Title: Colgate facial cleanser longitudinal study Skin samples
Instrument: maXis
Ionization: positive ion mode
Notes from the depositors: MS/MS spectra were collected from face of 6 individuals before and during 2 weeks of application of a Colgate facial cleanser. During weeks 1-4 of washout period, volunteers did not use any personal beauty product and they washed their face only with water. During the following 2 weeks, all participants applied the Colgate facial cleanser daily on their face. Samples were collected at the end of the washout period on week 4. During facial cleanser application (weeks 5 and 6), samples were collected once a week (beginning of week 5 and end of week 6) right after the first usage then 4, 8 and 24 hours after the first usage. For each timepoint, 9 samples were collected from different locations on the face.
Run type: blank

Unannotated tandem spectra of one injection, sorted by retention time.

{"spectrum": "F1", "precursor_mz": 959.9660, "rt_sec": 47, "data": [[959.965,100],[957.991,32],[471.165,12],[577.941,12],[827.972,12],[370.980,11],[713.970,11],[769.972,11],[646.343,11],[341.930,10]]}

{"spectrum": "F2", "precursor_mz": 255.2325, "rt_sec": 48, "data": [[255.235,100],[219.210,58],[149.134,57],[236.931,51],[237.227,48],[197.049,38],[157.160,31],[165.154,30],[135.120,27],[238.234,27]]}

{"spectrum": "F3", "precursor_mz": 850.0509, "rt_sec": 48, "data": [[808.006,100],[850.048,39],[808.995,14],[675.996,12],[563.968,8],[523.953,6],[451.959,6],[248.915,5],[299.932,5],[810.007,5]]}

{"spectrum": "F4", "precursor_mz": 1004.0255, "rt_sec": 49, "data": [[944.000,100],[944.988,14],[945.036,9],[652.170,6],[943.310,6],[635.972,5],[574.602,4],[712.307,4],[80.943,4],[615.383,4]]}

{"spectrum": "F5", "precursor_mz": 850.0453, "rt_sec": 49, "data": [[807.998,100],[850.049,44],[809.015,15],[248.916,9],[810.028,8],[675.970,7],[676.003,7],[695.992,6],[245.937,5],[543.959,5]]}

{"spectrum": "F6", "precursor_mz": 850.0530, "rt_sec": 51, "data": [[808.002,100],[850.047,46],[675.985,21],[809.002,17],[543.953,8],[583.978,6],[655.964,6],[227.924,5],[431.955,5],[248.919,5]]}

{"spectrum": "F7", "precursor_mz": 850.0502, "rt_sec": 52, "data": [[807.997,100],[850.048,32],[675.993,15],[471.959,12],[809.005,11],[543.965,9],[583.977,7],[258.966,6],[299.928,5],[563.971,5]]}

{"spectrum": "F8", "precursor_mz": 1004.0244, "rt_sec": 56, "data": [[943.992,100],[944.978,25],[84.091,8],[80.943,6],[469.886,6],[343.844,5],[922.007,5],[354.802,4],[872.452,4],[790.010,4]]}

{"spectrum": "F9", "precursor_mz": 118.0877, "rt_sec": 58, "data": [[118.086,100],[99.047,18]]}

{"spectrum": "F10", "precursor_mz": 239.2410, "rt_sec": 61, "data": [[81.069,100],[123.114,91],[166.134,84],[111.121,79],[177.026,63],[223.173,46],[235.085,42],[109.102,37]]}

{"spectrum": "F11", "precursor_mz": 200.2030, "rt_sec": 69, "data": [[200.203,100],[146.967,13],[180.125,13],[158.961,10],[176.009,10],[164.932,9],[175.992,9]]}

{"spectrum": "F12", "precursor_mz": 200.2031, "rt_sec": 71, "data": [[200.201,100],[128.951,41],[177.985,29],[160.959,26],[115.978,23],[159.968,23],[88.079,22],[118.939,16],[181.161,5]]}

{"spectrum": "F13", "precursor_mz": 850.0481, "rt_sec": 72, "data": [[808.006,100],[850.050,35],[809.003,21],[675.986,11],[563.972,9],[221.950,6],[299.934,5],[676.985,5],[655.973,5],[288.004,5]]}

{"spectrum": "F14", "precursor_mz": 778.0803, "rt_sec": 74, "data": [[693.999,100],[736.069,29],[778.083,28],[561.966,26],[486.135,18],[470.995,18],[480.116,18],[544.932,15],[582.001,15],[338.941,15]]}

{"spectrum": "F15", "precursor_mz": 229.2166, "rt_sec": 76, "data": [[168.080,100],[189.053,76],[192.189,68],[117.100,67],[145.122,54],[105.026,51],[94.945,25]]}

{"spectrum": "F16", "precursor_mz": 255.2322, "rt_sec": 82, "data": [[237.217,100],[219.208,52],[97.067,45],[185.155,41],[163.143,35],[231.996,30],[238.221,28],[171.139,24],[199.165,23],[178.166,21]]}

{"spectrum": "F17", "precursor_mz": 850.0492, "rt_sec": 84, "data": [[808.004,100],[850.054,26],[809.012,15],[675.987,15],[227.929,5],[563.963,5],[655.984,4],[543.983,4],[695.996,4],[431.962,4]]}

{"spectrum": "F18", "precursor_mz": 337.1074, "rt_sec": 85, "data": [[337.107,100],[310.178,24],[278.182,19],[200.092,17],[315.193,15],[296.119,13],[97.105,13],[197.045,12],[295.047,12],[320.134,11]]}

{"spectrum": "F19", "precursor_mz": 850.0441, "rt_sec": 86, "data": [[808.009,100],[850.051,50],[809.012,20],[675.992,14],[563.983,8],[451.960,8],[583.969,6],[236.958,6],[543.957,6],[431.949,5]]}

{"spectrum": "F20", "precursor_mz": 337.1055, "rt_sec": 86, "data": [[337.107,100],[315.065,12],[266.928,10],[299.189,6],[333.225,5],[198.019,5],[311.201,5],[335.176,5],[310.275,4]]}

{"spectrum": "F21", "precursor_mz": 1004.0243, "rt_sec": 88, "data": [[943.992,100],[944.990,29],[394.998,5],[456.188,4],[905.988,4],[945.974,3],[385.114,3]]}

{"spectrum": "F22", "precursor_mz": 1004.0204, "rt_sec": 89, "data": [[943.996,100],[944.997,14],[575.949,8],[945.989,6],[351.227,6],[790.983,5],[428.789,5],[923.035,4],[962.228,4],[775.602,4]]}

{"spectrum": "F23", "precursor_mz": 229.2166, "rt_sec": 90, "data": [[102.878,100],[204.964,87],[129.126,85],[168.880,79],[171.044,69],[192.179,56]]}

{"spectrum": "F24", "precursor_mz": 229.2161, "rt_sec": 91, "data": [[229.220,100],[186.928,10],[187.173,10],[210.187,9],[181.943,8],[215.053,6],[176.121,6],[99.032,4]]}

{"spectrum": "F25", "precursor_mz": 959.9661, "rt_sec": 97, "data": [[959.962,100],[958.001,46],[789.984,27],[901.992,25],[663.097,19],[559.933,18],[805.987,17],[335.917,16],[826.980,16],[713.948,15]]}

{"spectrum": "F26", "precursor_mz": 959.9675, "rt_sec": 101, "data": [[959.973,100],[957.993,84],[468.292,21],[613.001,20],[508.735,20],[562.165,19],[775.115,17],[297.045,16],[711.978,16],[469.113,14]]}

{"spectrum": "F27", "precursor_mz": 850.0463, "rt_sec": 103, "data": [[808.002,100],[850.049,34],[809.008,12],[675.978,10],[245.936,8],[320.912,7],[319.935,5],[523.954,5],[248.930,5],[411.938,4]]}

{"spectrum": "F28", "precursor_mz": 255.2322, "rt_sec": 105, "data": [[219.213,100],[237.224,68],[255.229,60],[199.172,37],[238.232,27],[171.148,23],[183.037,23],[213.965,21],[143.104,20],[163.149,20]]}

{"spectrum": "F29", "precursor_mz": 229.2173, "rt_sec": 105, "data": [[229.221,100],[225.044,21],[135.122,18],[187.000,18],[204.929,18],[186.952,16],[169.197,15],[192.181,15],[167.080,12],[86.105,9]]}

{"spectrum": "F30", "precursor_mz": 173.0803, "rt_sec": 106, "data": [[127.081,100],[149.945,85],[131.931,82],[143.991,73]]}
